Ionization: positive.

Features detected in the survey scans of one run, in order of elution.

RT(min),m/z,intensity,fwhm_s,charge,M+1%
12.30,100.013,1.7e1,42,-,-
12.30,158.009,1.2e1,6,-,-
12.30,438.382,8.1e0,5,-,-
12.31,140.956,1.1e1,7,-,-
12.32,182.974,3.7e1,11,-,-
12.32,327.252,1.0e1,4,-,-
12.34,394.354,1.5e1,4,-,-
12.34,130.971,1.4e1,4,-,-
12.34,142.990,1.2e1,4,-,-
12.35,112.517,2.7e1,5,-,-
12.35,101.011,8.1e0,11,-,-
12.36,130.967,1.8e1,5,-,-
12.36,112.963,1.2e1,8,-,-
12.37,243.889,2.1e1,8,-,-
12.37,245.882,1.0e1,6,-,-
12.38,111.523,3.9e1,20,-,-
12.38,115.966,3.3e1,5,-,-
12.38,440.347,7.2e0,7,-,-
12.39,115.969,3.3e1,24,-,-
12.39,241.889,2.7e1,14,-,-
12.39,145.958,2.0e1,7,-,-
12.39,171.988,8.1e0,6,-,-
12.40,137.965,1.2e1,3,-,-
12.41,114.017,7.1e0,4,-,-
12.41,433.236,9.1e0,5,-,-
12.41,153.957,7.1e0,4,-,-
12.42,158.968,6.1e1,9,-,-
12.42,186.987,1.8e1,3,-,-
12.43,165.990,2.1e1,28,-,-
12.43,144.981,8.1e0,3,-,-
12.43,101.503,8.1e0,5,-,-
12.44,185.995,7.1e0,4,-,-
12.45,128.953,1.9e1,14,-,-
12.45,528.425,8.1e0,4,-,-
12.47,130.969,1.2e1,4,-,-
12.48,138.987,8.4e0,6,-,-
12.51,140.997,3.2e1,14,-,-
12.51,380.341,1.0e1,4,-,-
12.52,149.954,8.3e0,6,-,-
12.53,556.442,1.5e1,4,-,-
12.54,115.970,2.8e1,4,-,-
12.54,101.014,9.7e0,5,-,-
12.55,523.362,1.6e1,7,-,-
12.55,223.987,1.3e1,5,-,-
12.55,125.964,9.1e0,4,-,-
12.57,335.271,2.1e1,4,-,-
12.57,169.981,1.1e1,6,-,-
12.58,100.013,1.8e1,13,-,-
12.58,178.991,1.1e1,4,-,-
12.59,158.001,8.1e0,5,-,-
12.60,158.966,5.0e1,35,-,-
12.61,184.988,4.8e1,31,-,-
12.63,473.345,2.0e1,6,-,-
12.63,156.991,1.1e1,6,-,-
12.63,101.012,1.2e1,8,-,-
12.63,138.978,1.0e1,5,-,-
12.63,407.343,9.7e0,3,-,-
12.63,102.091,9.1e0,4,-,-
12.64,452.395,1.4e1,6,-,-
12.64,102.511,7.1e0,4,-,-
12.65,241.893,3.1e1,4,-,-
12.67,101.506,1.0e1,4,-,-
12.68,141.959,4.0e1,5,-,-
12.68,223.994,1.8e1,9,-,-
12.68,101.073,1.5e1,6,-,-
12.68,110.020,3.8e1,76,-,-
12.68,125.965,1.0e1,8,-,-
12.69,186.971,4.3e1,11,-,-
12.70,243.888,2.8e1,4,-,-
12.70,145.958,2.7e1,10,-,-
12.71,111.521,4.7e1,6,-,-
12.74,429.322,2.8e1,9,-,-
12.74,512.433,1.6e1,2,-,-
12.74,128.954,1.7e1,8,-,-
12.75,468.395,2.3e1,14,-,-
12.75,407.350,1.6e1,10,-,-
12.75,117.966,1.4e1,4,-,-
12.76,130.967,1.4e1,6,-,-
12.77,182.966,3.3e1,6,-,-
12.77,100.011,1.5e1,4,-,-
12.77,158.008,8.5e0,9,-,-
12.78,130.973,1.3e1,13,-,-
12.78,284.913,1.2e1,4,-,-
12.79,100.015,1.9e1,4,-,-
12.79,495.380,1.0e1,4,-,-
12.79,163.991,9.1e0,4,-,-
12.80,141.960,5.7e1,5,-,-
12.80,115.966,3.7e1,17,-,-
12.80,186.974,3.3e1,5,-,-
12.80,408.368,1.8e1,5,-,-
12.80,474.349,1.1e1,4,-,-
12.81,101.011,8.7e0,5,-,-
12.84,241.889,2.7e1,5,-,-
12.85,407.338,1.3e1,4,-,-
12.87,117.963,1.5e1,3,-,-
12.87,223.985,1.3e1,3,-,-
12.88,113.968,3.4e1,34,-,-
12.89,385.295,2.5e1,8,-,-
12.90,184.991,5.2e1,5,-,-
12.90,100.013,2.1e1,4,-,-
12.90,213.885,8.1e0,4,-,-
12.90,184.986,4.4e1,13,-,-
12.90,186.976,3.6e1,7,-,-
12.91,241.886,2.7e1,6,-,-
12.91,491.293,1.0e1,5,-,-
12.91,112.973,7.1e0,4,-,-
12.93,140.998,2.7e1,9,-,-
12.93,113.018,2.7e1,52,-,-
12.93,340.362,8.1e0,8,-,-
12.94,100.012,1.5e1,3,-,-
12.94,272.872,8.1e0,3,-,-
12.95,223.992,1.7e1,5,-,-
12.96,137.967,1.5e1,11,-,-
12.96,101.010,9.0e0,3,-,-
12.97,243.888,3.2e1,14,-,-
12.98,141.959,3.9e1,10,-,-
12.98,128.953,1.9e1,10,-,-
12.98,285.927,7.1e0,3,-,-
12.98,149.984,7.1e0,3,-,-
12.99,364.345,1.7e1,5,-,-
12.99,144.982,9.1e0,5,-,-
13.00,101.512,9.8e0,5,-,-
13.01,570.451,7.1e0,5,-,-
13.02,100.015,1.6e1,6,-,-
13.02,284.915,1.0e1,5,-,-
13.03,117.962,1.5e1,3,-,-
13.04,101.509,1.1e1,13,-,-
13.05,338.283,2.0e1,4,-,-
13.05,319.290,1.2e1,5,-,-
13.06,509.294,1.7e1,5,-,-
13.06,340.361,1.2e1,8,-,-
13.06,138.980,1.4e1,8,-,-
13.06,711.469,7.1e0,5,-,-
13.07,113.964,2.6e1,6,-,-
13.07,241.886,2.5e1,5,-,-
13.07,130.970,1.2e1,8,-,-
13.08,363.314,1.2e1,5,-,-
13.09,223.996,2.3e1,4,-,-
13.09,335.275,1.3e1,4,-,-
13.10,115.967,3.3e1,16,-,-
13.10,154.971,1.6e1,5,-,-
13.11,117.965,1.7e1,7,-,-
13.11,336.311,7.1e0,4,-,-
13.12,145.958,2.0e1,4,-,-
13.12,101.073,1.9e1,13,-,-
13.12,125.968,1.1e1,12,-,-
13.12,178.994,9.1e0,3,-,-
13.12,363.319,1.4e1,3,-,-
13.13,156.991,1.4e1,4,-,-
13.13,142.995,1.4e1,2,-,-
13.14,165.992,2.0e1,15,-,-
13.17,570.476,1.3e1,3,-,-
13.17,178.990,9.1e0,2,-,-
13.17,144.990,9.1e0,5,-,-
13.18,128.952,1.3e1,7,-,-
13.19,113.016,2.9e1,13,-,-
13.19,245.888,1.7e1,8,-,-
13.19,108.965,7.1e0,4,-,-
13.20,186.973,2.9e1,5,-,-
13.20,100.012,2.3e1,19,-,-
13.20,101.510,1.0e1,4,-,-
13.21,340.370,1.5e1,2,-,-
13.21,114.019,8.5e0,10,-,-
13.21,167.983,7.1e0,8,-,-
13.22,243.892,3.2e1,10,-,-
13.22,241.891,2.9e1,8,-,-
13.23,140.997,3.9e1,5,-,-
13.23,137.970,1.4e1,15,-,-
13.23,138.976,1.6e1,3,-,-
13.23,101.507,1.4e1,3,-,-
13.24,184.990,5.4e1,4,-,-
13.24,117.961,1.6e1,5,-,-
13.25,156.990,1.3e1,5,-,-
13.26,130.970,1.0e1,3,-,-
13.26,429.315,1.0e1,4,-,-
13.27,340.369,1.5e1,3,-,-
13.28,145.958,2.0e1,5,-,-
13.28,115.971,3.7e1,5,-,-
13.28,110.021,3.3e1,12,-,-
13.29,186.982,3.1e1,3,-,-
13.29,117.966,1.4e1,5,-,-
13.29,114.015,1.0e1,6,-,-
13.30,435.263,1.1e1,3,-,-
13.32,337.281,3.7e1,10,-,-
13.32,158.965,3.1e1,3,-,-
13.34,140.957,1.5e1,5,-,-
13.34,531.401,1.1e1,7,-,-
13.34,380.344,8.1e0,5,-,-
13.36,130.968,9.4e0,6,-,-
13.36,286.916,8.1e0,7,-,-
13.37,138.976,1.1e1,6,-,-
13.39,115.967,3.9e1,17,-,-
13.39,141.959,3.2e1,5,-,-
13.39,285.912,8.1e0,5,-,-
13.39,578.612,7.1e0,5,-,-
13.39,337.277,3.7e1,4,-,-
13.39,417.243,1.2e1,4,-,-
13.40,145.959,2.4e1,7,-,-
13.40,101.072,1.9e1,7,-,-
13.40,165.992,1.5e1,6,-,-
